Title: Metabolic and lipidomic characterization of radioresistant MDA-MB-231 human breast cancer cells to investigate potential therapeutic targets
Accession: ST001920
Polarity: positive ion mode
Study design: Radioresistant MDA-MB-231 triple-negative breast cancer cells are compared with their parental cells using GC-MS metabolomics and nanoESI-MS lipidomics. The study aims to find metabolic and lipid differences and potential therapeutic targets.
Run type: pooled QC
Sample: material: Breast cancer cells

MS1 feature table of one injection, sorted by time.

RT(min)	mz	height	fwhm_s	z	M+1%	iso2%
1.58	592.9	3.1e4	3	-	-	-
1.58	611.6	2.7e4	5	-	-	-
1.58	564.2	2.6e4	9	-	-	-
1.58	805.9	2.2e4	1	-	-	-
1.58	777.0	2.1e4	7	-	-	-
1.58	1028.8	2.1e4	3	-	-	-
1.58	836.3	2.0e4	2	-	-	-
1.58	812.8	2.1e4	4	-	-	-
1.58	523.1	1.8e4	7	-	-	-
1.58	508.7	3.3e4	4	-	-	-
1.58	595.9	2.8e4	9	-	-	-
1.58	750.3	2.1e4	8	-	-	-
1.58	806.6	1.8e4	2	-	-	-
1.58	628.8	1.8e4	7	-	-	-
1.58	810.6	2.8e4	6	-	-	-
1.58	814.7	2.5e4	9	-	-	-
1.58	624.0	2.0e4	14	-	-	-
1.58	1169.3	2.0e4	6	-	-	-
1.58	1077.5	2.0e4	1	-	-	-
1.58	615.9	2.0e4	3	-	-	-
1.58	643.3	1.9e4	5	-	-	-
1.59	1035.4	3.6e4	3	1	60	-
1.59	815.8	2.4e4	9	-	-	-
1.59	508.6	2.3e4	6	-	-	-
1.59	822.3	2.3e4	5	-	-	-
1.59	719.4	2.2e4	11	-	-	-
1.59	504.6	2.1e4	6	-	-	-
1.59	522.3	2.1e4	4	-	-	-
1.59	945.0	2.1e4	2	-	-	-
1.59	1041.3	1.9e4	4	-	-	-
1.59	1044.1	1.9e4	3	-	-	-
1.59	772.5	1.9e4	7	-	-	-
1.59	532.2	3.1e4	4	-	-	-
1.59	731.8	2.2e4	1	-	-	-
1.59	733.1	2.2e4	3	-	-	-
1.59	591.0	2.0e4	9	-	-	-
1.59	633.0	1.9e4	8	-	-	-
1.59	628.2	1.9e4	9	-	-	-
1.59	593.9	2.9e4	11	-	-	-
1.59	721.5	2.5e4	5	-	-	-
